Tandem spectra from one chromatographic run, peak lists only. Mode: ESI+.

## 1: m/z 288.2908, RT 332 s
86.061 7 | 95.082 3 | 106.090 2 | 107.089 3 | 113.061 4 | 124.964 3 |
148.005 3 | 158.883 3 | 177.002 4 | 178.900 3 | 189.978 5 | 191.037 3 |
192.943 3 | 244.127 3 | 245.005 3 | 251.196 3 | 261.094 5 | 263.928 3 |
264.009 4 | 265.078 3 | 266.947 4 | 266.999 3 | 268.103 4 | 268.220 2 |
268.265 4 | 269.271 6 | 286.274 8 | 288.289 100

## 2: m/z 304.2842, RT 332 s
111.117 6 | 122.086 16 | 123.119 9 | 137.098 12 | 150.936 5 | 159.041 9 |
160.078 11 | 167.985 10 | 172.970 8 | 174.962 9 | 196.176 5 | 228.914 6 |
230.056 7 | 237.901 8 | 246.127 6 | 255.995 4 | 256.270 7 | 267.187 6 |
269.244 8 | 270.082 8 | 302.277 11 | 304.284 100

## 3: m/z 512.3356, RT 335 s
86.095 5 | 104.107 46 | 105.109 5 | 124.999 13 | 128.013 5 | 149.016 9 |
184.074 100 | 185.077 16 | 242.105 5 | 259.030 8 | 259.121 8 | 319.015 12 |
334.978 11 | 346.903 9 | 350.840 5 | 351.297 5 | 353.119 5 | 376.930 5 |
381.440 5 | 392.912 9 | 393.894 5 | 433.008 8 | 437.099 6 | 441.167 8 |
446.701 6 | 459.013 6 | 481.563 5 | 512.334 88

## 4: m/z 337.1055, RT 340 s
87.042 6 | 99.080 5 | 131.002 6 | 149.011 9 | 157.104 6 | 161.016 6 |
162.999 8 | 188.959 7 | 192.989 6 | 214.927 5 | 238.095 5 | 240.080 8 |
249.012 5 | 260.957 5 | 262.916 6 | 263.964 6 | 275.135 5 | 281.012 8 |
288.924 5 | 289.142 5 | 291.246 6 | 292.963 8 | 305.052 5 | 317.185 5 |
317.975 10 | 325.159 7 | 335.222 12 | 337.105 100

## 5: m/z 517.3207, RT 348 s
133.092 9 | 174.140 10 | 175.145 7 | 179.183 7 | 199.155 7 | 213.165 11 |
224.880 9 | 254.207 12 | 257.061 8 | 271.959 9 | 288.136 8 | 315.164 12 |
337.014 8 | 339.964 8 | 345.083 9 | 361.997 10 | 383.334 10 | 386.478 8 |
401.336 14 | 428.970 8 | 455.475 8 | 463.288 100 | 464.286 33 | 465.311 9 |
481.297 64 | 482.295 14 | 483.297 8 | 517.323 7

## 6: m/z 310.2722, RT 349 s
96.913 4 | 145.101 15 | 156.067 9 | 170.991 8 | 178.888 9 | 180.951 8 |
182.087 10 | 190.956 8 | 207.179 10 | 225.956 9 | 236.961 14 | 259.125 10 |
268.076 10 | 277.219 8 | 304.006 8 | 310.272 100

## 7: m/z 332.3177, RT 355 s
102.095 4 | 148.007 10 | 149.010 7 | 149.061 15 | 155.060 5 | 163.004 4 |
200.970 5 | 226.259 5 | 230.897 6 | 239.806 4 | 246.990 4 | 248.954 4 |
256.927 4 | 267.115 9 | 270.141 7 | 270.185 4 | 270.281 37 | 271.287 9 |
280.992 5 | 284.140 8 | 286.161 5 | 296.129 7 | 297.996 7 | 308.012 6 |
309.885 5 | 315.309 4 | 316.953 4 | 332.315 100

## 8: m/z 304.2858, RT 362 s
97.062 7 | 102.049 6 | 116.076 7 | 119.002 7 | 120.045 9 | 122.079 8 |
123.083 9 | 145.091 9 | 147.121 10 | 155.003 7 | 159.074 7 | 175.056 8 |
183.016 9 | 188.104 8 | 210.976 12 | 212.016 7 | 221.147 7 | 252.926 7 |
256.265 32 | 271.016 10 | 272.192 6 | 276.030 9 | 286.143 7 | 286.184 34 |
287.177 10 | 287.950 10 | 302.271 49 | 304.282 100

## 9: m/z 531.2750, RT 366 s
119.086 100 | 120.090 9 | 133.065 12 | 263.127 12 | 397.202 6 | 531.274 28

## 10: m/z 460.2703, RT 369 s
85.026 13 | 97.063 10 | 119.087 100 | 121.088 10 | 135.059 13 | 135.083 12 |
139.990 11 | 147.071 21 | 156.087 16 | 173.132 9 | 184.042 9 | 191.025 10 |
221.031 12 | 224.977 22 | 232.984 10 | 235.149 14 | 241.252 12 | 269.946 10 |
277.803 12 | 299.970 10 | 348.933 11 | 350.920 11 | 368.895 11 | 370.661 12 |
384.036 12 | 399.175 11 | 415.212 71 | 416.226 12

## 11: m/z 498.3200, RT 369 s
88.117 11 | 121.103 7 | 151.111 7 | 153.126 8 | 173.132 9 | 223.997 9 |
247.242 9 | 249.015 8 | 273.116 9 | 277.918 8 | 308.289 12 | 309.299 14 |
339.290 22 | 340.078 9 | 340.297 10 | 355.180 7 | 355.287 9 | 357.298 35 |
419.259 9 | 437.191 46 | 437.283 9 | 438.199 13 | 440.871 8 | 463.900 8 |
480.314 40 | 481.315 9 | 496.296 10 | 498.321 100

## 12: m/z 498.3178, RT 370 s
98.976 17 | 124.022 16 | 155.011 23 | 185.015 16 | 216.072 14 | 219.179 13 |
256.176 25 | 259.222 13 | 261.863 24 | 269.061 15 | 276.250 16 | 313.103 17 |
331.099 17 | 336.959 14 | 337.276 22 | 339.100 17 | 339.291 27 | 340.309 15 |
344.969 15 | 351.050 14 | 373.097 15 | 419.253 49 | 437.198 43 | 438.193 50 |
441.904 13 | 480.312 53 | 496.325 30 | 498.318 100

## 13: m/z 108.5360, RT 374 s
86.006 11 | 97.517 9 | 98.512 100 | 98.577 12

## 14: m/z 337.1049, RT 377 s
176.917 10 | 184.992 8 | 189.130 8 | 197.043 11 | 200.969 19 | 217.028 14 |
242.009 10 | 242.977 15 | 248.916 10 | 261.954 16 | 263.009 10 | 264.972 14 |
282.957 6 | 285.178 10 | 291.130 14 | 306.036 10 | 312.930 6 | 312.969 12 |
320.002 10 | 333.930 9 | 335.218 19 | 337.107 100

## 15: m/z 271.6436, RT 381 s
85.101 52 | 91.044 37 | 112.987 33 | 130.998 35 | 136.932 33 | 156.947 42 |
169.049 92 | 172.933 38 | 184.076 100 | 210.972 50 | 215.250 20 | 252.098 37 |
253.157 32 | 254.255 27 | 261.733 25 | 263.046 23 | 263.122 33 | 263.739 37

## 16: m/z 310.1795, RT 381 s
85.094 8 | 137.101 8 | 139.037 10 | 149.014 20 | 161.971 11 | 162.025 12 |
162.095 7 | 189.043 9 | 217.036 7 | 228.909 11 | 244.880 4 | 275.143 7 |
277.182 6 | 281.059 7 | 283.133 10 | 290.167 7 | 292.160 10 | 308.151 5 |
310.180 100

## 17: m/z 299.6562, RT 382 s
106.082 22 | 112.989 40 | 118.920 25 | 129.057 23 | 135.079 25 | 136.928 23 |
157.046 24 | 157.068 23 | 184.079 44 | 191.935 28 | 192.939 31 | 198.963 38 |
202.995 24 | 204.152 21 | 214.938 25 | 216.978 54 | 219.984 22 | 224.009 24 |
255.999 39 | 257.237 27 | 262.797 21 | 263.140 100 | 263.179 21 | 264.143 27 |
270.081 25 | 271.128 37 | 272.148 92 | 281.264 28

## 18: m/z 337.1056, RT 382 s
99.080 6 | 113.134 4 | 160.026 4 | 163.014 7 | 167.025 4 | 171.115 5 |
178.032 5 | 191.109 4 | 203.064 5 | 206.990 11 | 210.972 6 | 251.154 4 |
254.998 5 | 255.023 6 | 263.102 11 | 265.950 7 | 280.082 9 | 283.027 6 |
284.914 9 | 291.127 9 | 293.988 5 | 302.874 6 | 312.116 8 | 318.711 4 |
321.212 5 | 328.967 4 | 334.823 4 | 337.106 100

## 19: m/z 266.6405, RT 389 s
81.070 13 | 86.099 11 | 111.114 16 | 112.991 11 | 118.915 25 | 125.003 24 |
130.967 21 | 136.935 9 | 154.938 12 | 155.065 11 | 157.078 11 | 162.951 10 |
167.032 13 | 176.984 15 | 180.960 27 | 184.074 61 | 184.104 13 | 216.991 17 |
224.110 12 | 226.013 11 | 237.108 10 | 239.015 14 | 240.071 12 | 240.101 100 |
241.108 16 | 241.191 14 | 254.992 11 | 259.122 12

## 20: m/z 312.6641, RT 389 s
86.099 30 | 104.114 22 | 105.067 27 | 112.991 21 | 149.060 15 | 166.066 25 |
175.046 15 | 183.058 19 | 184.073 69 | 203.050 20 | 219.001 19 | 220.938 20 |
228.976 20 | 237.076 19 | 239.128 31 | 240.102 100 | 242.909 21 | 244.973 21 |
251.112 16 | 253.139 16 | 266.702 24 | 271.723 25 | 274.829 24 | 287.159 17 |
294.204 19 | 305.797 18 | 306.935 19 | 312.666 70

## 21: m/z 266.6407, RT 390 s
87.103 11 | 118.922 19 | 122.025 16 | 135.846 15 | 136.929 20 | 139.177 16 |
149.010 14 | 153.018 12 | 162.941 9 | 172.955 8 | 184.072 27 | 185.076 12 |
198.969 10 | 199.968 12 | 210.997 13 | 216.981 24 | 219.968 11 | 222.041 19 |
225.078 10 | 226.004 11 | 228.952 12 | 228.978 25 | 232.929 15 | 234.995 15 |
236.092 22 | 240.100 100 | 257.056 9 | 265.022 9

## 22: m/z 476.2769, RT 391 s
95.085 10 | 121.101 9 | 133.064 10 | 158.966 12 | 183.012 9 | 239.914 11 |
244.004 9 | 308.097 9 | 311.191 11 | 311.262 37 | 322.271 12 | 326.114 9 |
335.256 64 | 336.256 11 | 336.283 9 | 351.188 9 | 352.670 10 | 391.150 11 |
406.718 22 | 407.212 13 | 408.676 9 | 426.986 9 | 431.214 39 | 458.274 40 |
460.990 11 | 473.761 12 | 474.268 38 | 476.275 100

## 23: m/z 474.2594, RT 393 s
95.085 2 | 120.971 3 | 121.102 4 | 146.000 2 | 154.943 6 | 172.953 3 |
195.001 4 | 228.981 5 | 237.220 3 | 245.946 3 | 305.210 2 | 311.261 19 |
312.266 10 | 333.251 3 | 382.969 4 | 413.205 8 | 431.219 55 | 432.168 2 |
432.221 14 | 441.236 5 | 447.186 13 | 448.185 4 | 465.193 2 | 471.257 7 |
471.753 8 | 472.266 7 | 472.743 3 | 474.258 100

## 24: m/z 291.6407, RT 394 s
106.061 39 | 118.913 24 | 121.102 28 | 136.928 27 | 164.992 27 | 172.956 28 |
174.954 25 | 184.074 82 | 190.963 32 | 192.967 28 | 202.020 33 | 208.970 27 |
210.970 48 | 214.107 24 | 228.941 34 | 228.987 100 | 245.820 41 | 250.989 34 |
251.996 32 | 254.239 24 | 254.754 34 | 255.122 30 | 266.924 27 | 269.982 27 |
270.091 43

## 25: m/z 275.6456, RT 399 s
83.083 19 | 104.105 16 | 121.102 19 | 164.987 9 | 171.029 10 | 181.024 10 |
184.076 10 | 188.913 9 | 189.009 11 | 198.979 9 | 208.005 17 | 214.941 18 |
215.952 11 | 234.957 9 | 236.841 13 | 240.102 100 | 240.965 9 | 241.099 16 |
242.828 9 | 256.010 47 | 258.110 9 | 265.116 26 | 267.120 14 | 270.961 14 |
274.020 13 | 274.098 11 | 274.137 31

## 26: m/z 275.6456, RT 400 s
95.087 63 | 96.090 22 | 117.991 23 | 132.009 23 | 142.978 26 | 157.994 27 |
181.026 37 | 184.077 49 | 185.078 51 | 196.934 19 | 214.940 27 | 215.926 26 |
216.019 26 | 219.216 27 | 228.978 20 | 229.991 21 | 240.069 19 | 240.095 31 |
240.117 44 | 241.095 26 | 250.940 26 | 255.957 25 | 256.011 100 | 259.016 32 |
266.138 36 | 267.764 33 | 270.963 24 | 274.010 42

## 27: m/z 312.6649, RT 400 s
86.096 11 | 106.081 10 | 149.064 17 | 149.129 12 | 163.015 16 | 163.028 17 |
167.047 14 | 180.957 23 | 184.077 21 | 185.076 10 | 189.957 13 | 210.956 12 |
213.956 14 | 216.981 47 | 221.132 13 | 228.977 25 | 236.977 17 | 240.102 20 |
254.998 21 | 258.142 11 | 266.849 24 | 267.144 28 | 271.288 15 | 276.147 100 |
277.214 21 | 286.854 16 | 296.297 37 | 312.669 36

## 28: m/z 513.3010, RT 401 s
86.097 7 | 104.106 38 | 125.002 4 | 172.003 3 | 180.957 4 | 184.070 3 |
198.972 5 | 228.040 3 | 247.207 3 | 311.191 4 | 311.257 11 | 399.683 4 |
417.163 5 | 426.206 4 | 447.126 3 | 447.171 3 | 457.234 67 | 458.235 12 |
470.536 4 | 476.241 4 | 476.277 4 | 476.316 21 | 477.325 3 | 483.780 4 |
511.220 3 | 513.302 100

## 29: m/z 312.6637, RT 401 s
111.030 10 | 149.061 20 | 163.009 10 | 166.187 11 | 172.948 10 | 180.954 15 |
183.171 10 | 184.073 42 | 234.991 10 | 239.041 9 | 240.098 10 | 253.182 15 |
257.101 11 | 267.151 37 | 271.308 11 | 272.101 10 | 276.146 100 | 276.318 13 |
290.691 13 | 295.241 11 | 296.065 14 | 296.298 63 | 298.055 13 | 298.312 36 |
299.894 12 | 312.667 74

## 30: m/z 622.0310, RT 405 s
155.009 4 | 206.969 3 | 208.861 3 | 243.943 3 | 271.936 3 | 289.015 3 |
289.944 5 | 305.246 3 | 337.272 4 | 343.935 3 | 348.084 3 | 351.963 5 |
361.270 10 | 362.282 3 | 381.134 4 | 396.145 3 | 429.173 4 | 475.994 4 |
509.049 3 | 524.247 3 | 539.999 13 | 559.757 3 | 565.593 4 | 570.742 3 |
573.074 4 | 619.289 6 | 620.276 5 | 622.032 100

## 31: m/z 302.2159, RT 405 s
76.021 1 | 81.069 1 | 87.025 1 | 95.089 1 | 97.101 2 | 101.043 1 |
109.098 1 | 123.119 1 | 198.224 11 | 199.226 1 | 210.222 1 | 211.210 1 |
213.168 1 | 256.210 8 | 257.218 1 | 264.278 1 | 282.280 4 | 283.277 1 |
284.286 1 | 285.189 5 | 286.194 1 | 302.216 100

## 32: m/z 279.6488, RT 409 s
86.098 37 | 125.000 55 | 130.030 18 | 136.934 49 | 139.028 23 | 149.013 17 |
154.912 20 | 154.942 62 | 155.945 25 | 159.852 24 | 162.948 27 | 172.955 64 |
181.023 31 | 184.073 100 | 190.960 24 | 191.143 17 | 207.989 17 | 215.084 16 |
218.987 21 | 224.084 25 | 229.077 21 | 238.249 17 | 239.016 23 | 240.103 79 |
241.082 21 | 242.110 19 | 261.084 19 | 270.150 30

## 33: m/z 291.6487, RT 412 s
79.055 48 | 104.107 100 | 106.048 50 | 136.932 67 | 140.069 52 | 151.106 78 |
154.944 59 | 156.912 61 | 167.956 33 | 172.948 67 | 180.947 57 | 184.076 80 |
185.049 41 | 192.951 48 | 194.097 61 | 210.960 48 | 214.996 57 | 221.123 46 |
240.102 78 | 241.106 61 | 246.984 54 | 255.135 61 | 260.140 43 | 261.063 57 |
268.983 70 | 269.072 67 | 272.989 48 | 275.074 46

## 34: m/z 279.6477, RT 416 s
83.085 18 | 95.084 11 | 104.108 47 | 112.991 23 | 118.923 41 | 125.001 20 |
131.007 13 | 136.933 28 | 149.015 22 | 154.937 13 | 155.950 11 | 160.923 15 |
167.043 14 | 172.953 18 | 180.960 27 | 184.075 100 | 190.958 14 | 192.960 14 |
198.973 22 | 210.970 11 | 216.978 15 | 223.142 11 | 228.982 58 | 240.102 23 |
244.027 17 | 262.040 16 | 271.127 15 | 273.004 11

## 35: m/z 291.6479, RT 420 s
86.097 100 | 95.085 37 | 110.975 31 | 112.991 42 | 122.912 32 | 133.063 31 |
154.941 91 | 156.892 32 | 160.051 40 | 161.956 32 | 162.951 40 | 167.023 72 |
180.952 49 | 184.074 78 | 190.924 38 | 198.966 35 | 207.138 34 | 210.972 91 |
215.996 75 | 228.979 71 | 240.094 37 | 255.966 37 | 257.012 42 | 268.986 34 |
272.108 45 | 272.942 35 | 276.000 43 | 276.119 49

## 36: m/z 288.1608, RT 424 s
104.103 11 | 107.065 10 | 118.920 14 | 125.002 29 | 131.004 15 | 153.028 11 |
159.047 11 | 164.982 10 | 166.988 10 | 180.960 11 | 184.075 100 | 187.075 10 |
193.156 13 | 211.969 9 | 228.982 24 | 240.104 65 | 241.108 11 | 251.969 15 |
267.849 9 | 268.148 11 | 270.146 11 | 275.783 11 | 277.156 30 | 279.840 13 |
285.860 12 | 286.165 22 | 288.159 12

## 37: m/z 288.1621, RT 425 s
86.095 24 | 104.108 9 | 118.918 41 | 125.002 19 | 136.934 13 | 139.029 9 |
149.093 10 | 150.042 10 | 154.942 9 | 162.944 17 | 180.958 22 | 184.075 88 |
185.076 18 | 190.960 15 | 192.961 15 | 220.216 9 | 221.999 10 | 239.219 9 |
240.099 96 | 246.986 12 | 254.992 10 | 265.120 9 | 266.033 10 | 268.150 33 |
269.123 11 | 277.159 100 | 277.831 9 | 286.163 43

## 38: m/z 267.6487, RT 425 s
88.039 13 | 106.052 8 | 109.102 7 | 131.003 14 | 139.029 8 | 167.049 16 |
178.046 7 | 180.968 10 | 181.025 19 | 184.075 97 | 185.085 9 | 190.962 10 |
228.981 7 | 229.971 8 | 231.001 7 | 240.099 100 | 251.205 8 | 258.045 17 |
259.050 7 | 263.173 7

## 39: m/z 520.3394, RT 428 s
86.098 5 | 104.106 23 | 146.983 15 | 184.041 5 | 184.075 81 | 185.077 10 |
207.998 4 | 258.112 3 | 313.273 18 | 337.278 7 | 339.289 29 | 352.280 3 |
415.230 4 | 433.233 7 | 434.225 4 | 454.080 3 | 459.251 16 | 460.247 5 |
502.327 8 | 518.323 51 | 520.339 100

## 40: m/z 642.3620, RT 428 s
122.063 8 | 124.078 5 | 126.061 3 | 134.060 3 | 140.069 3 | 152.073 13 |
170.083 4 | 184.080 4 | 188.093 47 | 206.104 14 | 220.039 7 | 276.063 4 |
294.074 5 | 324.086 4 | 339.254 6 | 339.290 67 | 340.296 15 | 540.312 6 |
541.316 5 | 550.206 3 | 558.319 30 | 559.329 9 | 588.314 3 | 606.342 22 |
607.344 6 | 624.344 14 | 625.355 6 | 642.361 100

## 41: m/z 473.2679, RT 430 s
136.930 18 | 154.941 19 | 172.956 9 | 192.962 11 | 195.005 14 | 210.972 13 |
216.978 5 | 228.978 12 | 234.907 7 | 246.993 8 | 252.921 10 | 270.931 12 |
308.942 23 | 313.275 42 | 314.278 15 | 326.954 13 | 364.973 19 | 415.224 20 |
433.233 100 | 434.235 13 | 442.741 18 | 443.244 7 | 449.200 44 | 450.201 6 |
451.753 23 | 467.204 20 | 468.212 17 | 473.271 78

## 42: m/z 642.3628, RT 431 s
122.060 6 | 140.070 5 | 141.074 3 | 152.071 9 | 170.079 6 | 188.093 40 |
206.100 8 | 220.041 9 | 224.118 4 | 294.077 6 | 339.290 73 | 340.295 18 |
540.311 9 | 541.313 6 | 558.320 34 | 559.326 9 | 588.330 6 | 606.332 14 |
607.342 8 | 624.354 29 | 625.353 5 | 642.363 100

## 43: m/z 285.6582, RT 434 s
86.095 23 | 104.106 18 | 125.000 22 | 131.003 18 | 136.928 13 | 149.013 12 |
167.042 12 | 180.959 16 | 181.967 11 | 184.075 89 | 185.078 27 | 190.966 22 |
198.970 21 | 209.047 11 | 228.983 20 | 236.989 10 | 240.110 23 | 241.148 11 |
245.028 11 | 245.107 13 | 246.985 14 | 253.741 12 | 268.148 15 | 270.279 11 |
274.141 11 | 277.156 100 | 284.063 18

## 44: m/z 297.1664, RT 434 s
95.088 35 | 104.109 34 | 125.001 50 | 136.930 26 | 157.960 21 | 166.029 25 |
184.075 100 | 195.080 23 | 214.941 34 | 214.965 29 | 237.991 32 | 239.248 34 |
240.098 61 | 254.995 32 | 256.011 52 | 257.010 25 | 258.020 30 | 261.132 25 |
268.136 22 | 273.003 35 | 274.013 28 | 276.027 26 | 276.138 35 | 277.158 68 |
278.129 21 | 279.222 28 | 285.140 77 | 286.151 39

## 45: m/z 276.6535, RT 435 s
86.097 24 | 104.111 30 | 118.922 21 | 124.998 30 | 130.982 20 | 149.012 40 |
162.955 25 | 165.057 23 | 167.048 23 | 184.075 100 | 185.070 26 | 216.974 24 |
221.121 27 | 224.091 23 | 247.124 35 | 254.010 22 | 255.001 27 | 257.021 20 |
267.860 26 | 268.158 25 | 269.031 25

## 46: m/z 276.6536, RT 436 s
104.104 24 | 109.097 29 | 110.961 35 | 112.993 26 | 118.937 37 | 136.931 23 |
139.032 38 | 162.948 23 | 180.959 29 | 184.075 100 | 198.973 24 | 199.943 37 |
201.006 26 | 210.969 35 | 221.121 28 | 228.990 23 | 229.988 24 | 230.975 33 |
231.977 28 | 237.996 33 | 239.026 22 | 240.097 23 | 241.107 26 | 242.053 37 |
244.026 22 | 261.221 28 | 268.151 48 | 275.134 33

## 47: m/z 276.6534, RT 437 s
85.103 38 | 104.106 29 | 112.996 22 | 135.118 31 | 136.932 100 | 139.031 31 |
158.025 29 | 159.053 36 | 161.099 25 | 162.951 26 | 167.052 43 | 170.910 23 |
172.947 30 | 184.072 99 | 198.971 53 | 201.945 32 | 210.955 22 | 214.938 24 |
221.118 80 | 228.978 24 | 246.991 23 | 255.008 20 | 259.214 30 | 270.954 18

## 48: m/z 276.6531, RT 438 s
79.054 43 | 104.103 30 | 112.994 33 | 118.921 33 | 154.942 38 | 176.052 42 |
180.960 100 | 184.068 36 | 185.083 33 | 188.072 38 | 216.986 33 | 219.156 48 |
234.940 32 | 240.089 52 | 242.250 36 | 254.994 33 | 255.987 51 | 268.152 94 |
273.973 33 | 275.108 61

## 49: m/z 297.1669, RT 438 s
85.098 63 | 104.105 49 | 109.099 49 | 131.006 61 | 153.019 42 | 184.074 100 |
193.093 49 | 209.134 48 | 221.114 39 | 225.117 40 | 237.993 70 | 239.240 96 |
240.007 46 | 240.097 58 | 240.243 39 | 240.957 37 | 241.198 37 | 246.046 58 |
253.264 39 | 255.997 93 | 257.246 37 | 259.042 40 | 274.010 55 | 277.156 75 |
284.140 72 | 284.861 52 | 286.856 45 | 288.159 79

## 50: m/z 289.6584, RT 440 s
83.084 19 | 112.993 19 | 121.101 36 | 124.999 44 | 136.930 34 | 141.070 23 |
142.992 22 | 170.910 24 | 177.062 19 | 184.076 27 | 187.001 18 | 189.000 21 |
193.799 22 | 196.932 23 | 209.832 21 | 211.982 25 | 214.940 19 | 232.951 36 |
240.096 100 | 241.109 29 | 252.962 23 | 265.254 59 | 274.014 19 | 275.264 19 |
276.835 23 | 277.147 52 | 287.789 22 | 288.134 32

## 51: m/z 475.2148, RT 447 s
124.011 5 | 135.115 10 | 198.056 4 | 308.296 32 | 339.291 100 | 456.749 6 |
457.213 5 | 462.301 9 | 475.216 31

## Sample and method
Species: Mus musculus
Acquired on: Bruker impact HD (Q-TOF)
Preparation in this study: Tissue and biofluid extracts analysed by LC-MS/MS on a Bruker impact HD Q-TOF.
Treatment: saline (vehicle control)
Material: fetal intestine
Time: embryonic day 17.5
Data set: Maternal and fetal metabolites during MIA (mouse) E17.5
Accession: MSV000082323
